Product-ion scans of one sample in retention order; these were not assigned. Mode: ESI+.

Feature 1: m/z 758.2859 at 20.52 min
strong (>30%): 184.1040
medium (5-30%): 476.0470 519.9401
weak (<5%): 86.0980 299.0610

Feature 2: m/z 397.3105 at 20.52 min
strong (>30%): 397.3110
medium (5-30%): 56.9490 66.9870 68.9840 81.0910 85.0971 95.0161 97.0760 99.1360 109.0570 111.1000 113.1160 119.0450 121.1401 123.0100 155.1011 341.2291 379.2480
weak (<5%): 60.0260 127.1011 131.0650 133.1610 137.1251 163.1841 165.0161 189.0431 257.1181 361.2910

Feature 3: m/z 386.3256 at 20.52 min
strong (>30%): 57.0540 70.9351 73.0041 115.1100 143.0381 144.0491 225.0040 226.0440 368.3430
medium (5-30%): 54.9410 68.9211 74.0560 85.0920 91.0810 98.9840 100.0480 116.0800 166.9451 221.0870 222.0730 227.0330 239.0200 240.1310 244.9970 262.8071 296.3030 298.9220 300.0710

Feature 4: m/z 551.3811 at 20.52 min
strong (>30%): 104.1340 492.3621
medium (5-30%): 86.0910 146.9870 149.0611 221.0741 222.1460 224.9760 225.9960 239.0320 240.0100 295.0721 296.1421 299.0750 300.0530 346.3090 369.1711 370.1140 533.3181
weak (<5%): 167.0090

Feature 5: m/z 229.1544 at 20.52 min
strong (>30%): 100.0660
medium (5-30%): 68.9451 114.0990 115.0701
weak (<5%): 54.9930 88.0370 108.0451

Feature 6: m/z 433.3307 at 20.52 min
strong (>30%): 56.9510 70.9841 85.0591 119.0810 123.1050 149.0401 202.0810 284.9230
medium (5-30%): 57.9760 71.9850 80.9850 84.0520 95.0480 102.0411 109.0690 120.0480 143.0731 149.9940 166.9700 184.0761 216.0720 265.2050 284.1821 285.3450 317.9770 324.3160 378.2070 416.4090

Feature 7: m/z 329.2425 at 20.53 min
strong (>30%): 90.9911 98.9810 148.9070
medium (5-30%): 56.9640 81.0251 95.0381 97.0200 123.1180 135.0791 137.0700 165.1111 173.1040 175.1531 179.0361 189.0551 193.1821 202.1310 223.0071 233.2290 241.0200 249.1821 255.9540 267.1380 274.1021 277.1341 295.1790 302.1730 312.2600

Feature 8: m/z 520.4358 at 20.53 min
strong (>30%): 104.1040 184.0621
medium (5-30%): 86.0291 102.1340 502.3841

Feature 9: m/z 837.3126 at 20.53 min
strong (>30%): 81.0051 183.9450 263.2480
medium (5-30%): 83.0781 86.0960 95.0030 104.0980 107.0120 110.0660 119.1070 245.2540 280.3060 281.2180 295.1370 317.3660 352.8210 360.0110 428.1880 443.7460 452.9930 474.8680 524.1250 553.3571 570.8881 610.4250 647.1490 777.2850 805.5800

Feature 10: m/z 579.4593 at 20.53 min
strong (>30%): 104.0780 184.0840 562.4680
medium (5-30%): 71.0280 85.9920 369.2980 412.0070 482.1300 536.4450
weak (<5%): 97.0661 112.1420 121.1110 133.1610 135.0470 148.9440 203.1920 366.4061 367.2201 397.9220 411.1570 412.3840 477.3870 480.1891 481.6820 490.3470 544.5310 545.6641 563.8010

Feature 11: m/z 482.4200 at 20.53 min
strong (>30%): 104.1230 142.0320 174.1151 184.0820 309.1960 339.1980 341.2880
medium (5-30%): 71.0390 89.0710 95.0340 123.1480 133.1000 170.9890 173.0290 176.9930 181.0440 184.9150 188.9350 195.1091 199.0270 203.0140 212.9510 216.0900 217.0531 283.2050 382.3970 447.3570 464.4280

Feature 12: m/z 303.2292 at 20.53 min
strong (>30%): 81.0991 93.0011 95.0421 107.0691 121.0960 135.1241 149.0820 163.1210
medium (5-30%): 54.9650 56.9681 67.0831 69.0070 71.0461 79.0360 83.0680 97.0970 99.0590 111.0950 123.1060 137.0950 177.0630 191.1750 205.2020 219.2061 221.1820 247.1490 261.2690 285.1780

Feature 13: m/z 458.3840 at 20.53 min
strong (>30%): 127.1661 402.2751
medium (5-30%): 56.9070 71.0640 80.9940 109.0900 153.0280 180.9791 198.9901 203.1800 308.3260 345.0410 346.1660 401.2320 405.3890 441.3120
weak (<5%): 85.0810 95.0530 97.0160 121.1100 133.1081 185.1690 290.1360 315.3570 345.4080 387.2121 440.0580 440.4030

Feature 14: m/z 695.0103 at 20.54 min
strong (>30%): 384.8030 468.9200 510.9410 553.0341 585.0800
medium (5-30%): 184.0490 329.0101 356.7601 384.4370 398.7280 426.6691 427.0851 428.2821 441.0300 441.8000 469.8671 482.9130 511.4490 514.7450 525.1700 525.6281 525.9810 527.3640 557.7371 583.4401 635.1400 639.1761 677.2001

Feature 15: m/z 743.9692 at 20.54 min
strong (>30%): 412.7401 427.6771 454.9160 469.8140 490.0821 496.8060 511.8820 539.0010 620.8771 743.9700
medium (5-30%): 68.9540 74.0410 83.0910 97.0880 184.0520 240.2730 266.2030 356.6990 384.6620 399.7941 441.8330 468.8961 483.8170 497.2471 525.9031 534.1640 578.9430 701.8920

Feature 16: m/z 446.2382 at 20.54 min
strong (>30%): 99.0291 360.0840 386.4110 418.3630
medium (5-30%): 56.9890 69.0601 70.9980 72.9950 83.1011 91.0400 97.1050 137.0101 139.0801 149.0730 151.0360 173.0600 193.0610 203.1241 204.1091 205.1660 207.1440 222.1680 264.2460 341.9271 359.0420 400.3860 404.4070 428.3600

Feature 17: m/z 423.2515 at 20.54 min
strong (>30%): 56.9990 71.0690 109.1240 177.1660 187.0440 341.3070 359.0860 367.1850 405.3460
medium (5-30%): 69.0910 81.0450 83.1170 85.0550 95.0640 97.1030 121.1020 123.0750 149.1001 158.9280 172.9490 175.0070 181.1640 188.9411 311.1250 363.3700 377.2570 387.2710 395.1780

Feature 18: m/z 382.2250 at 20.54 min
strong (>30%): 56.9621 66.9070 69.0320 80.9400 84.0580 95.0850 109.1161 111.1290 113.0680 117.0320 121.0310 144.9830 157.0550 158.9120 171.1390 172.9480 174.9270 180.9410 185.0820 186.9720 189.0141 198.9621 202.9840 213.0700 315.9620 341.1620 359.2500 364.2621

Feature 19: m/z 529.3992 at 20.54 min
strong (>30%): 104.1161 184.1051 286.2480 510.3971
medium (5-30%): 85.9891 447.4280 472.1110 475.3661 493.3860
weak (<5%): 70.9940 95.0860 109.0641 110.9881 125.1120 133.0120 340.2301 454.1111 457.2140 472.4230

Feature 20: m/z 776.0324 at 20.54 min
strong (>30%): 184.0260 426.7831 441.7050 468.9280 483.8060 510.9150 514.8510 542.9470 579.0110 606.0140 716.0150
medium (5-30%): 355.2191 356.7650 385.0561 399.7520 400.7480 442.8810 472.8660 476.0380 495.8080 515.8450 519.7000 520.1010 526.8730 552.8710 563.9550 565.1190 592.0920

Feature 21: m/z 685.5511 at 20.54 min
strong (>30%): 570.6160
medium (5-30%): 184.0591
weak (<5%): 225.1891 272.3280 359.1070

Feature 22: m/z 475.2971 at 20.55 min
strong (>30%): 307.1090 363.2090
medium (5-30%): 251.0450 419.2210 457.3330

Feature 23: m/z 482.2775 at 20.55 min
strong (>30%): 104.1200 184.0160 339.1811 341.3141
medium (5-30%): 86.0670 89.1191 97.0611 133.1380 142.0880 160.0910 166.9420 170.9290 174.1520 180.8681 184.9230 189.0130 194.9971 199.0220 203.0490 213.1050 216.0451 217.0450 223.0910 267.2761 283.2210 309.2410 426.2931 464.3181

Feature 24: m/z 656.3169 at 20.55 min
strong (>30%): 314.3271
medium (5-30%): 70.9971 85.0540 515.4370 583.1201 638.3311 639.2890
weak (<5%): 184.0780 459.2530 467.4290

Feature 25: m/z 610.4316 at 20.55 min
strong (>30%): 151.0110 355.0911 417.4180 486.4961
medium (5-30%): 73.0650 85.0420 91.0810 111.0711 146.9600 149.0310 166.9760 175.0320 184.0061 221.0271 239.0441 284.9690 299.0811 314.3220 401.0041 415.2080 446.4271 482.4400 539.3600 557.3960 592.5461
weak (<5%): 68.9850 83.0400 312.2101

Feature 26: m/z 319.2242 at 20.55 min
strong (>30%): 69.0101 80.9981 83.0910 95.0980 98.9290 109.0270 121.1040 135.1480 137.0760 149.0790 151.0720 163.1391 175.0840 177.1020 189.2030 223.2590 259.2210 263.0870 301.2400
medium (5-30%): 56.9021 67.0010 97.0740 113.0390 119.0030 147.1040 161.0730 225.0690 273.0131

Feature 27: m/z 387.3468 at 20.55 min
strong (>30%): 275.1410 331.1510 369.2840
medium (5-30%): 57.0191 69.0580 71.0060 72.9650 81.0531 83.0591 85.0810 95.0310 97.0571 109.0940 111.0900 121.0960 123.0940 135.0330 149.1270 151.0280 220.9860 225.0571 226.0560 227.0210 238.9650 241.2210 300.9670 327.2281 341.1240

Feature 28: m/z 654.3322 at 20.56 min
strong (>30%): 264.2621 581.3450 637.3721
medium (5-30%): 184.0021 236.2440 457.2810 492.6630 513.3491 525.1880
weak (<5%): 254.1790 282.2121 474.4320 554.0440 583.4581 595.5070

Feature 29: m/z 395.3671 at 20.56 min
strong (>30%): 56.9200 69.0400 71.0260 81.1110 83.0411 95.1181 97.0550 109.0900 121.1571 123.1430 137.1080 147.0580 149.0930 159.0910 161.1420 163.0790 173.1510 175.0730 213.1610 215.1700 255.2700 283.2111 339.2881 377.3221
medium (5-30%): 85.0790 107.1060 133.1520 201.1160

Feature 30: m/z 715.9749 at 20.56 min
strong (>30%): 384.7590 399.8370 426.6910 427.0121 468.8130 483.8590 510.7230 511.0510 514.8890 542.9280 579.0010 606.0270
medium (5-30%): 356.7110 357.0930 371.7701 382.6611 398.8650 400.8781 440.9380 441.7440 469.2461 472.7450 511.5750 521.8981 536.9371 563.8940 564.8580 591.9670

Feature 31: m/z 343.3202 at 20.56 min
strong (>30%): 56.9701 71.0100 81.0140 83.0940 85.1150 95.1011 97.0910 109.1121 162.9960 285.2761
medium (5-30%): 54.9780 68.9950 73.0110 91.0570 101.0940 105.0641 111.1370 123.1191 144.9850 149.0370 159.0360 161.0470 174.9890 176.9921 191.0870 229.0361 247.1780 325.3410

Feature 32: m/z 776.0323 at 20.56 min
strong (>30%): 128.0220 142.0741 184.0961 239.2410 240.1131 355.0630 356.8071 470.7180 485.9010 512.8660 516.9681 544.9641 580.9710 607.9741 717.9341
medium (5-30%): 81.0810 95.1280 238.2960 283.1820 359.0320 387.0150 401.7461 427.8470 428.6920 429.0150 486.7550 490.2140 511.5590

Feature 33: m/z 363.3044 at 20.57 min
strong (>30%): 56.9561 149.0410 251.0330 307.1700
medium (5-30%): 69.0141 81.0301 83.0410 85.0381 95.1230 109.0811 121.1010 135.0790 156.9910 193.0931 195.0830 197.0641 202.0480 209.1530 211.1400 223.1111 237.1520 250.1260 335.1610 345.2071
weak (<5%): 54.9900 159.0510 216.0961 317.1430

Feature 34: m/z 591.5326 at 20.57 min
strong (>30%): 307.2671 361.1700
medium (5-30%): 111.1510 149.0151 165.1180 184.0830 185.0701 307.7690 343.1520 361.7960 368.4390 423.0470 449.5121 461.3841 479.2400 517.3110 535.2841 537.6040 555.4740 573.4540
weak (<5%): 67.0160 83.0190 151.0321 334.7430 335.3880 421.0751 441.5400 482.9221

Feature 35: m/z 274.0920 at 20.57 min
strong (>30%): 121.0831 166.9660 197.0580 256.3170
medium (5-30%): 54.9550 56.9400 59.9210 85.0360 96.1331 111.0800 111.9850 119.9981 122.0680 123.0360 130.0321 134.1130 138.0481 150.0071 151.0090 165.8601 172.1300 178.0710 182.0860 183.9290 195.9420 214.1041 232.0390 246.1211

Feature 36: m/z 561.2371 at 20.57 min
strong (>30%): 104.1391 184.0941 315.0600 396.9441 399.0230 413.0670 479.1671 481.1290 505.3500 543.4990
medium (5-30%): 95.0290 109.0860 123.1260 133.0610 307.1480 328.7910 330.8290 331.1730 381.1960 392.9751 395.2640 411.0270 431.1431 449.2890 463.0061 502.2810 519.0231 525.4290

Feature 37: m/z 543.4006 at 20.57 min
strong (>30%): 58.9310 78.9800 95.0841 97.0421 119.1330 137.1040 184.0921 484.2190 487.3110
medium (5-30%): 66.9940 81.0021 83.0540 84.9970 86.0851 93.1061 99.0660 104.1200 107.1080 111.0961 123.0861 148.9090 153.1290 157.0520 267.2260 431.2450 441.3200 483.2851 525.4490

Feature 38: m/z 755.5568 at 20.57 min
strong (>30%): 184.0750 570.5211
medium (5-30%): 185.1450
weak (<5%): 95.0510 97.0020 225.2481 272.1120 359.2910 571.2250

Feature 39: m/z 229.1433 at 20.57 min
strong (>30%): 57.0070 68.9810 100.0960 108.0230
medium (5-30%): 66.9660 81.0170 83.0780 85.0581 88.0560 89.0260 93.1170 95.0400 97.0230 101.0600 103.0160 104.9530 109.0130 111.0680 113.1080 114.0350 115.0510 123.1360 131.1100 145.0880 151.0320 159.0170 173.1630 182.9750

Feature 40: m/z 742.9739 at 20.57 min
strong (>30%): 184.0810 286.2111 287.2331 453.8160 495.8240 510.7870 537.9150 620.0080
medium (5-30%): 286.8201 287.7961 383.8610 398.8070 411.1471 411.7731 426.6631 426.9641 439.9541 452.7341 455.1250 482.9490 483.8410 496.1710 509.4930 511.2450 524.7160 525.0590 566.7750 701.0380

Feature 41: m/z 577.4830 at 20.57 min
strong (>30%): 521.2791 541.3990 559.4990
medium (5-30%): 69.0111 71.0130 81.0771 83.0950 95.1060 109.0461 111.1141 121.0350 123.1551 135.1671 139.1421 149.0650 151.1351 184.0831 203.1880 265.1770 279.0991 293.1501 307.2920 405.3440 417.3750 419.3281 435.3300 523.5070 541.7980

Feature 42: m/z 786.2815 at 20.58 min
strong (>30%): 314.2981
medium (5-30%): 184.0401 770.3870

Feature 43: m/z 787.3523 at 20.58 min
strong (>30%): 314.3420
medium (5-30%): 184.0730 770.4080

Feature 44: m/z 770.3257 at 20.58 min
strong (>30%): 314.3611 315.3330
medium (5-30%): 184.0900

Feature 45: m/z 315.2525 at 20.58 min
strong (>30%): 56.9891 71.0250 121.1330 139.1360 149.0060 203.0571
medium (5-30%): 54.9650 67.0630 69.0470 81.0520 91.0880 91.9921 95.1250 97.0750 105.1040 107.0940 109.0930 111.1170 119.0380 133.0440 150.9670 157.1030 159.0260 173.1591 185.1071 187.0210 226.0810 227.0680

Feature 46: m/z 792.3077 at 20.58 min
strong (>30%): 184.0130 775.3160
medium (5-30%): 71.0020 81.0521 86.0750 95.0410 109.0541 141.1450 185.0530 211.0161 221.9021 279.1640 307.0740 308.2201 314.1160 340.1790 353.0211 387.1570 457.1501 475.8570 539.8160 554.8580 597.5350 607.6360 610.7970 722.9770 751.4340 775.8090

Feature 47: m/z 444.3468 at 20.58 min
strong (>30%): 203.0791
medium (5-30%): 56.9931 71.0480 121.1320 139.1261 185.1360

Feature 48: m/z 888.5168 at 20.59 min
strong (>30%): 81.0270 95.0450 109.0581 119.0611 279.1111 310.2340
medium (5-30%): 83.0620 98.1131 111.0080 112.1090 123.0640 129.0831 133.0461 165.0420 180.1021 182.1351 184.0791 199.1460 238.2330 249.2150 263.1480 264.1650 282.3180 363.2140 375.2511 475.3830 481.3710 537.2330

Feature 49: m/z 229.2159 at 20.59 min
strong (>30%): 100.0741
medium (5-30%): 54.9050 57.0401 67.0260 68.9420 70.9771 81.0491 83.0031 85.0611 88.0960 93.0280 95.0350 105.0191 108.0790 109.0820 111.0490 114.0430 115.0350 123.0231 145.0140 151.0070 158.9621 173.0770 183.1530
weak (<5%): 89.0631 97.0010 169.0740 187.1030

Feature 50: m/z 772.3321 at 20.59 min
strong (>30%): 184.0970 756.3570
medium (5-30%): 82.9870 97.0930 149.0210 185.0910 225.0060 239.0900 268.2981 269.3130 295.1740 314.2220 315.3820 316.2570 317.3150 489.9731 491.0340 701.3351
weak (<5%): 85.0841 125.0011 221.1450 314.9570 490.3590 504.1681 534.0770 535.0311 701.7820 729.4470

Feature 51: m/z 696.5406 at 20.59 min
strong (>30%): 262.2320 516.5530
medium (5-30%): 250.2531 272.2660 280.2850 504.5390 518.5320 534.4750 696.5510

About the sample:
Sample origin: Homo sapiens
MS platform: Orbitrap Eclipse
Study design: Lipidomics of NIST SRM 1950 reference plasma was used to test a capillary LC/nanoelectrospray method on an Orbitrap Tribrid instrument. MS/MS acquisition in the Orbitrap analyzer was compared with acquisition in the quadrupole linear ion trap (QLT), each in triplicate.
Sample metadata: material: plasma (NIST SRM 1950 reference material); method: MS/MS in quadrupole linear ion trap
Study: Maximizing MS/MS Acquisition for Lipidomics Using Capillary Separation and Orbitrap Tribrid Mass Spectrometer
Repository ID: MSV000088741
